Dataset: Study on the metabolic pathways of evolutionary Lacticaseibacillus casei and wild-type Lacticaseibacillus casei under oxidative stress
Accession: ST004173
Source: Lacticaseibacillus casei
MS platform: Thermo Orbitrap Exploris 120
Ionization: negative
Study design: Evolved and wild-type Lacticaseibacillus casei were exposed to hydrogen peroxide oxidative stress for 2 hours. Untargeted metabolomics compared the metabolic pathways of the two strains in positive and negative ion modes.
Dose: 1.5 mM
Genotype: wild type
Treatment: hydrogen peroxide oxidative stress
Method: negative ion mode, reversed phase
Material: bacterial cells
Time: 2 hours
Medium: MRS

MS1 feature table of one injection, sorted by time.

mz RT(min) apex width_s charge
381.115 0.70 7.8e5 2 -
558.144 0.70 7.7e5 2 -
446.153 0.70 6.9e5 2 -
230.115 0.70 6.8e5 2 -
258.110 0.70 5.6e5 3 -
403.147 0.70 4.0e5 2 -
171.041 0.70 3.3e6 2 -
262.093 0.70 2.7e6 2 -
418.158 0.70 2.7e6 2 1
460.169 0.70 2.5e6 2 1
444.174 0.70 2.1e6 2 -
243.099 0.70 2.0e6 2 -
284.136 0.70 1.9e6 2 -
314.101 0.70 1.9e6 1 -
134.047 0.70 1.8e6 2 -
147.030 0.70 1.7e6 3 -
190.036 0.70 1.6e6 2 -
188.093 0.70 1.6e6 2 -
317.147 0.70 1.6e6 3 -
282.083 0.70 1.5e6 2 -
345.141 0.70 1.5e6 2 -
288.120 0.70 1.4e6 2 -
362.120 0.70 1.4e6 2 -
515.211 0.70 1.3e6 2 -
513.124 0.70 1.3e6 2 -
402.163 0.70 1.2e6 2 -
371.157 0.70 1.2e6 2 -
272.089 0.70 1.2e6 2 -
324.094 0.70 1.2e6 3 -
517.190 0.70 1.2e6 2 -
430.158 0.70 1.2e6 2 -
687.259 0.70 1.2e6 2 1
519.206 0.70 1.1e6 2 -
318.131 0.70 9.5e5 2 -
474.184 0.70 9.5e5 1 -
299.099 0.70 9.2e5 2 -
244.130 0.70 9.1e5 2 -
203.104 0.70 8.9e5 2 -
436.157 0.70 8.8e5 2 -
183.007 0.70 8.7e5 1 -
287.136 0.70 8.4e5 2 -
313.044 0.70 8.2e5 2 -
491.163 0.70 8.0e5 2 -
217.119 0.70 8.0e5 2 -
432.174 0.70 7.8e5 2 -
433.158 0.70 7.8e5 2 -
542.258 0.70 7.7e5 2 -
351.141 0.70 7.4e5 3 -
269.018 0.70 7.3e5 2 -
490.179 0.70 7.2e5 2 -
378.151 0.70 7.0e5 1 -
439.124 0.70 7.0e5 1 -
618.237 0.70 7.0e5 2 -
448.169 0.70 6.9e5 2 -
393.153 0.70 6.9e5 1 -
391.147 0.70 6.8e5 2 -
542.149 0.70 6.4e5 1 -
531.206 0.70 6.4e5 2 -
397.114 0.70 6.2e5 3 -
375.152 0.70 6.0e5 1 -
298.070 0.70 6.0e5 1 -
476.164 0.70 5.9e5 2 -
296.099 0.70 5.8e5 3 -
150.042 0.70 5.7e5 1 -
356.158 0.70 5.6e5 2 -
533.185 0.70 5.6e5 2 -
413.180 0.70 5.4e5 2 -
702.307 0.70 5.4e5 1 -
315.060 0.70 5.0e5 2 -
629.254 0.70 5.0e5 1 -
460.027 0.70 4.9e5 2 -
484.140 0.70 4.9e5 3 -
485.201 0.70 4.9e5 2 -
226.083 0.70 4.9e5 2 -
340.056 0.70 4.6e5 3 -
366.117 0.70 4.4e5 1 -
331.199 0.70 4.3e5 1 -
384.152 0.70 4.3e5 1 -
331.162 0.70 4.3e5 2 -
621.201 0.70 4.1e5 1 -
614.244 0.70 4.1e5 2 -
365.156 0.70 4.0e5 1 -
526.152 0.70 4.0e5 2 -
701.276 0.70 3.9e5 1 -
305.018 0.71 3.3e6 2 1
217.083 0.71 3.2e6 2 -
245.114 0.71 2.9e6 2 -
102.020 0.71 2.8e6 3 -
256.094 0.71 2.7e6 2 -
173.057 0.71 2.6e6 2 -
116.072 0.71 2.2e6 2 -
255.072 0.71 2.1e6 3 -
197.013 0.71 2.1e6 3 -
428.179 0.71 2.0e6 2 -
115.004 0.71 1.9e6 3 -
386.168 0.71 1.9e6 2 -
558.217 0.71 1.8e6 2 -
260.125 0.71 1.8e6 2 -
171.078 0.71 1.7e6 2 -
341.146 0.71 1.6e6 2 -
